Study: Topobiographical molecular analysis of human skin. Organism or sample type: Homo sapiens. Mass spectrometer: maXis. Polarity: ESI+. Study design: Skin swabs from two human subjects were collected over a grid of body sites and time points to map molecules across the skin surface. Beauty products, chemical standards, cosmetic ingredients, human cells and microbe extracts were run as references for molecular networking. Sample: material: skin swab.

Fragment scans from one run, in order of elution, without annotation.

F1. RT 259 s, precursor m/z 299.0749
strong (>30%): 107.049 209.019 281.051 282.055
medium (5-30%): 123.116 223.027 225.042 257.248 266.997 283.033

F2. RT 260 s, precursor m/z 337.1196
strong (>30%): 179.147 211.095 229.017 279.044 283.049 300.063 301.056 335.149 335.181 335.220

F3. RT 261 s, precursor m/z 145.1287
strong (>30%): 103.076 117.091
medium (5-30%): 93.065 104.076 107.089 115.076 118.094 119.051 127.112 143.164

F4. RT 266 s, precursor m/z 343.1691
strong (>30%): 105.034 163.075
medium (5-30%): 96.093 142.055 149.059 157.118 166.984 268.191 289.174 311.221

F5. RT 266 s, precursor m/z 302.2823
strong (>30%): 266.248
medium (5-30%): 161.094 183.174 220.098 236.236 248.233 263.104 267.249 284.259 300.062

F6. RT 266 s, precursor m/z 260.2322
strong (>30%): 106.086 199.167
medium (5-30%): 97.025 99.083 103.080 105.903 116.055 155.148 185.017 225.149

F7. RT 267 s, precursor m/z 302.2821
strong (>30%): 266.248
medium (5-30%): 129.058 236.241 267.255 284.261
weak (<5%): 185.101 215.021 261.019 263.062 283.188

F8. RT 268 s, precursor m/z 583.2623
strong (>30%): 143.084 146.093 203.101 238.133 413.218 422.123 529.873 533.605 580.361 581.366

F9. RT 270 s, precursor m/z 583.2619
strong (>30%): 119.090 128.062 161.097 259.158 415.199 523.221 529.333 549.307 563.349 581.362

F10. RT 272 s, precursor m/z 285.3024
strong (>30%): 240.232
medium (5-30%): 194.080 241.234 242.233
weak (<5%): 109.102 153.130 223.164 227.216 245.120 248.180

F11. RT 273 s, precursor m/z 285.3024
strong (>30%): 240.232
medium (5-30%): 106.086 241.237 242.241
weak (<5%): 113.061 153.096 183.173 240.156 262.082 266.145

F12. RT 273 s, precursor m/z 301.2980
strong (>30%): 240.233
medium (5-30%): 107.049 241.234
weak (<5%): 109.100 113.061 178.076 183.183 269.166 285.283 299.306

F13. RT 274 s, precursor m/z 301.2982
strong (>30%): 240.232
medium (5-30%): 180.058 241.238 254.244 280.214
weak (<5%): 143.085 177.122 239.165 245.080 275.244

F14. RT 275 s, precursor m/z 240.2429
strong (>30%): 105.034 163.076
medium (5-30%): 123.043 123.116 135.086 164.077 177.159 207.141 221.107 223.167

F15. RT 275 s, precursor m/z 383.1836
strong (>30%): 117.068 150.136 203.101 217.108 221.131 257.066 296.116 302.161 322.960 323.147

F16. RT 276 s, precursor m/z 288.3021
strong (>30%): 98.064 106.086 139.110 174.983 193.994 214.060 241.233 253.176 260.212 272.253

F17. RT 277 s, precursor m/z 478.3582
strong (>30%): 316.283
medium (5-30%): 109.100 261.111 265.104 282.174 317.287 318.298 358.291 423.238 444.327

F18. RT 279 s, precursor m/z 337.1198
strong (>30%): 335.220
medium (5-30%): 109.107 137.103 162.060 195.086 215.126 273.180 285.161 321.204 331.219

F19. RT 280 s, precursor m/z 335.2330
strong (>30%): 106.132 149.060 150.062 151.072 195.067 257.053 290.142 311.059
medium (5-30%): 153.066 163.114

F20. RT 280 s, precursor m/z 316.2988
strong (>30%): 149.060
medium (5-30%): 105.034 150.063 155.106 194.948 195.136 205.012 210.102 279.185 280.263

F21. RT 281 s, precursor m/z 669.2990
strong (>30%): 105.072 117.072 205.109 215.120 276.165 281.140 355.075 429.187 459.289 465.267

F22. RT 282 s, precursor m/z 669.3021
strong (>30%): 137.094 231.086 240.150 337.108 353.293 365.134 529.263 609.246 610.265 667.338

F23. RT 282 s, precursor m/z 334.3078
strong (>30%): 149.060
medium (5-30%): 105.035 111.981 150.063 181.807 203.183 235.052 241.115 311.052 316.285

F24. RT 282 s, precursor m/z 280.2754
strong (>30%): 121.088 136.076 163.028 181.122 184.163 204.881 248.242 250.251 260.248 261.111

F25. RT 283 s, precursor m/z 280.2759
strong (>30%): 121.101 127.038 163.076 193.086 257.100 261.191 262.253 263.265 265.139 278.180

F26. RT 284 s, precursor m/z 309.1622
strong (>30%): 107.050 137.061 161.060 162.067 165.069 215.105 216.114 235.078 267.104 277.123

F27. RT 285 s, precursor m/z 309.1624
strong (>30%): 107.049 137.061 162.067 163.077 175.074 185.094 229.085 235.076 267.100 277.122

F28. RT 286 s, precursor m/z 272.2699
strong (>30%): 254.247
medium (5-30%): 135.120 179.049 210.042 224.238 236.239 252.140 254.113 255.253 256.250

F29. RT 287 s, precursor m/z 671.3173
strong (>30%): 669.270
medium (5-30%): 143.083 163.072 261.110 357.212 365.137 521.177 580.382 650.299 651.313

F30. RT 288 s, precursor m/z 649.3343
strong (>30%): 337.104 338.110
medium (5-30%): 217.149 333.206 351.219 365.143 427.241 510.305 605.288 606.284

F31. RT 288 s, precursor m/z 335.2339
strong (>30%): 133.087 149.059 150.064 163.075 200.080 269.137 279.217 302.189 315.021 333.203

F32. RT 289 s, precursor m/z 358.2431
strong (>30%): 105.033 163.076 342.197
medium (5-30%): 147.048 153.086 164.077 277.181 292.232 327.175 343.193

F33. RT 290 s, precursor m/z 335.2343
strong (>30%): 106.039 117.072 149.059 171.964 194.110 279.233 312.039 316.292 318.212 333.201

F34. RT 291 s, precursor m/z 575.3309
strong (>30%): 261.110 337.104 338.106 387.203
medium (5-30%): 227.129 365.136 366.142 401.217 415.223 557.298

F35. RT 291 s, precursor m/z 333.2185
strong (>30%): 149.060
medium (5-30%): 105.033 121.096 122.925 175.144 185.120 202.108 298.282 316.283 331.122

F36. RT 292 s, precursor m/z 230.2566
strong (>30%): 105.034 127.078 149.056 184.120 189.047 193.131 205.135 211.069 212.244 228.268

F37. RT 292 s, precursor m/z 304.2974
strong (>30%): 268.265 286.274 287.272
medium (5-30%): 122.084 222.121 256.268 269.274 272.031 287.119 288.907

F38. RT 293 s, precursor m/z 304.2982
strong (>30%): 193.167 250.257 256.263 268.265 286.274 287.284 289.171
medium (5-30%): 95.048 191.106 250.157

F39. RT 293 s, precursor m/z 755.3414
strong (>30%): 131.085 141.071 142.079 195.117 405.213 453.104 455.197 562.653 614.301 739.455

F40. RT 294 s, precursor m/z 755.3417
strong (>30%): 91.053 131.097 195.113 201.122 211.150 220.103 367.157 395.236 455.210 464.946

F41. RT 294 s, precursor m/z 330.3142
strong (>30%): 149.059
medium (5-30%): 95.084 98.983 105.033 107.084 150.065 275.195 279.235 287.217 313.192

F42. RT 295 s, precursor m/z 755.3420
strong (>30%): 123.078 184.131 314.118 323.182 455.197 521.295 555.269 615.288 745.095 753.295

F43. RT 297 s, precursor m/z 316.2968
strong (>30%): 105.034 149.059 298.275
medium (5-30%): 150.068 151.067 254.247 262.252 272.881 280.262 281.263

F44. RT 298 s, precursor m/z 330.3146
strong (>30%): 149.060 294.279 295.280
medium (5-30%): 105.034 150.062 178.984 211.206 262.254 264.272 312.288

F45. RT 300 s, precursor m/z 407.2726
strong (>30%): 107.089 121.039 122.044 125.131 239.148 244.057 301.084 389.244 390.328 405.227

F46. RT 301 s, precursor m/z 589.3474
strong (>30%): 227.128 401.217 415.232 553.301 571.311
medium (5-30%): 213.111 383.206 397.223 402.219 572.313

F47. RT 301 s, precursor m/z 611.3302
strong (>30%): 193.073 211.101 251.086 267.158 287.106 378.188 500.680 609.280 609.320 609.421

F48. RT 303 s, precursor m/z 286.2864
strong (>30%): 268.263
medium (5-30%): 123.118 197.189 221.190 238.255 250.253 269.266
weak (<5%): 121.101 193.089 215.178

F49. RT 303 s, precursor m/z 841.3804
strong (>30%): 131.086 133.064 157.096 174.103 181.100 196.132 221.130 279.170 481.221 839.491

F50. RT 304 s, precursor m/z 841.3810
strong (>30%): 105.070 117.069 145.105 170.115 221.131 279.180 421.192 445.262 483.222 837.397

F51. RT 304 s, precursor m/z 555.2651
strong (>30%): 106.071 109.102 145.101 173.130 211.140 245.136 363.217 495.227 535.343 553.221

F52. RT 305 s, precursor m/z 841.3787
strong (>30%): 117.070 131.083 151.074 181.098 196.129 221.134 339.194 369.680 501.962 601.270

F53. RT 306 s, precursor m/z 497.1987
strong (>30%): 183.102 261.109 262.112
medium (5-30%): 109.105 143.110 149.136 223.119 259.094 307.145 339.686

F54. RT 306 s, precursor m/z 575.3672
strong (>30%): 227.127 337.103 369.226 387.238 415.233 557.329 558.335
medium (5-30%): 388.240 539.321 540.323

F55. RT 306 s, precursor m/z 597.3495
strong (>30%): 595.343
medium (5-30%): 107.087 123.083 125.098 169.084 213.075 227.126 229.093 459.049 559.327

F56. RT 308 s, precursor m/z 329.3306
strong (>30%): 149.059 268.263
medium (5-30%): 105.033 246.077 269.266 279.228 295.231
weak (<5%): 135.113 187.143 199.136

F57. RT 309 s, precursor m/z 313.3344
strong (>30%): 149.060 268.264
medium (5-30%): 105.034 179.176 249.221 269.267 280.144 294.278 295.229 311.220

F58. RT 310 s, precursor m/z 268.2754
strong (>30%): 107.085 135.079 156.046 165.129 169.053 178.056 227.084 233.049 236.087
medium (5-30%): 124.994

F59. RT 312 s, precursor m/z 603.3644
strong (>30%): 227.129 365.137 397.221 415.232 416.236 567.314 585.325
medium (5-30%): 171.101 228.130 586.329

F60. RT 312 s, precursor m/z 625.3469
strong (>30%): 337.105
medium (5-30%): 111.080 255.113 264.201 310.237 335.218 337.229 338.111 366.140 623.341

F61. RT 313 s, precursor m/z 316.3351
strong (>30%): 149.060
medium (5-30%): 105.034 106.087 107.077 148.087 150.062 163.074 208.115 215.059 261.222

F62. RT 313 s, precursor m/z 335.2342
strong (>30%): 149.060 150.064 199.153 243.138 269.058 294.247 299.059 327.071 333.162 333.197

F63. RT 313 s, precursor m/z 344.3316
strong (>30%): 105.033 163.076 308.294 309.297
medium (5-30%): 164.079 225.220 242.248 278.284 326.307 327.309

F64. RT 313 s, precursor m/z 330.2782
strong (>30%): 149.059 277.218
medium (5-30%): 105.033 107.087 155.107 195.136 222.155 259.208 295.228 296.226

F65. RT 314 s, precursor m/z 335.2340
strong (>30%): 94.075 149.061 151.063 221.113 223.030 243.123 259.216 295.049 328.908 333.204

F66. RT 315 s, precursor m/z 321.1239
strong (>30%): 123.116 126.105 133.063 135.118 151.034 191.138 193.128 197.024 233.158 259.165

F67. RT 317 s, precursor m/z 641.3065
strong (>30%): 129.073 157.099 187.116 199.154 224.964 261.893 341.167 365.134 533.747 639.360

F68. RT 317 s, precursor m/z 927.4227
strong (>30%): 129.072 157.107 208.118 433.949 508.236 627.282 791.991 868.366 923.010 924.017

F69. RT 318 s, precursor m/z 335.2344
strong (>30%): 105.035 121.094 151.075 169.123 177.022 201.130 277.819 281.113 317.088 333.204

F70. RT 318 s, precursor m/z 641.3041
strong (>30%): 117.069 125.096 129.068 143.084 147.079 157.100 158.110 335.204 365.144 627.386

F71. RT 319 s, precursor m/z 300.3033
strong (>30%): 282.278 283.281
medium (5-30%): 252.268 264.268
weak (<5%): 109.101 265.274 284.287

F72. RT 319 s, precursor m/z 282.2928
strong (>30%): 223.217 243.099 252.269 264.270 265.273
medium (5-30%): 107.087 153.130 171.138 207.098 274.169

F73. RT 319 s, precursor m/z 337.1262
strong (>30%): 335.223
medium (5-30%): 126.047 165.062 181.025 200.862 206.098 215.023 223.071 225.110 302.689

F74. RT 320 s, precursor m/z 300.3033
strong (>30%): 282.279
medium (5-30%): 121.101 252.269 257.248 283.283
weak (<5%): 93.073 264.268 265.252 275.253 281.210

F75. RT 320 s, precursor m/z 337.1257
strong (>30%): 335.218
medium (5-30%): 105.072 139.075 193.080 195.098 205.120 207.098 219.027 223.092 273.100

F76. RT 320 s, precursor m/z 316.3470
strong (>30%): 105.033 149.060
medium (5-30%): 106.085 150.064 177.094 180.103 193.080 198.147 211.071 281.208

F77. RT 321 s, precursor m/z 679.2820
strong (>30%): 337.105 365.135 366.140
medium (5-30%): 338.108
weak (<5%): 149.058 183.117 339.101 362.327 367.141 676.427

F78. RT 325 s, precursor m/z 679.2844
strong (>30%): 337.104 365.136 366.141
medium (5-30%): 93.033 338.109 339.114 367.134
weak (<5%): 283.023 346.206 460.224

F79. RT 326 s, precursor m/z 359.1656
strong (>30%): 105.033 149.060 163.075
medium (5-30%): 106.035 150.063 164.077 267.150
weak (<5%): 149.092 197.155 274.143

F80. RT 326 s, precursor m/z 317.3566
strong (>30%): 149.060
medium (5-30%): 105.034 106.037 150.063

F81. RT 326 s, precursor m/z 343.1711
strong (>30%): 105.033 163.075
medium (5-30%): 106.037 164.079 182.024 207.101 225.158 299.185
weak (<5%): 97.062 189.046

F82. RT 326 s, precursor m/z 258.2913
strong (>30%): 163.075 240.267
medium (5-30%): 105.028 117.091 127.078 129.972 130.081 164.076 241.270 256.263

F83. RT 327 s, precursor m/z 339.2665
strong (>30%): 337.105

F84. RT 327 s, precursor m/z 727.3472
strong (>30%): 117.067 133.062 144.088 145.097 197.128 285.200 337.103 411.235 591.333 647.330

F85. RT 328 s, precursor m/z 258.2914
strong (>30%): 105.034 125.098 149.063 163.076 171.102 189.111 225.184 240.270
medium (5-30%): 97.099 239.140

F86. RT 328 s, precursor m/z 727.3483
strong (>30%): 171.122 177.127 211.137 225.164 272.128 337.104 399.095 543.329 647.316 708.435

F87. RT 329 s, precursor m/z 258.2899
strong (>30%): 163.075
medium (5-30%): 105.034 106.042 164.070 165.049 165.077 213.937 217.085 225.150 240.240

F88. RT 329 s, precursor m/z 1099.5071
strong (>30%): 131.085 145.101 167.085 221.133 417.245 619.285 739.328 799.340 801.361 859.383

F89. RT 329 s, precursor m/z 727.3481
strong (>30%): 117.070 133.976 155.084 225.165 438.274 507.293 544.261 724.494 725.287 725.336

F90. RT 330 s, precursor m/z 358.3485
strong (>30%): 105.033 163.075
medium (5-30%): 164.079
weak (<5%): 95.086 106.038 150.060 159.079 269.149 275.204 286.243

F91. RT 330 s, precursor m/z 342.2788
strong (>30%): 105.034 163.076
medium (5-30%): 106.052 147.111 164.077 179.107 227.062 229.110 253.112 282.277

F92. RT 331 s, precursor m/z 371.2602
strong (>30%): 115.076 125.095 126.100 127.111 128.117 171.101 189.111 190.116 227.129 228.129

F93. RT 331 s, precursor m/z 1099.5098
strong (>30%): 117.070 417.238 477.264 619.301 680.307 739.332 859.367 919.382 979.415 1096.495

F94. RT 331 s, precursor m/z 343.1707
strong (>30%): 105.033 163.076
medium (5-30%): 107.087 164.077 178.918 191.190 282.250 293.204 325.264 326.309

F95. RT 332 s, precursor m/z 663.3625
strong (>30%): 227.127 228.130 319.183 337.108 350.200 365.146 405.244 454.252 625.346 626.284

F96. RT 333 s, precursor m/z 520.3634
strong (>30%): 149.059 184.073
medium (5-30%): 105.034 117.092 125.002 163.077 193.087 221.119 293.100 337.124

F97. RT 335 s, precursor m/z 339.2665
strong (>30%): 337.105
medium (5-30%): 337.238
weak (<5%): 142.954 265.119

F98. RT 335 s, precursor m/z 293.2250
strong (>30%): 223.133 275.201
medium (5-30%): 109.101 149.098 151.112 193.097 229.197 247.168 259.202 291.190

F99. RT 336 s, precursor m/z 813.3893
strong (>30%): 167.085 195.119 251.180 252.182 311.196 312.208 475.746 501.943 573.273 809.495

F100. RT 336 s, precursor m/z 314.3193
strong (>30%): 105.034 149.060
medium (5-30%): 102.894 119.048 167.143 294.214 295.223 296.294 297.292 312.324
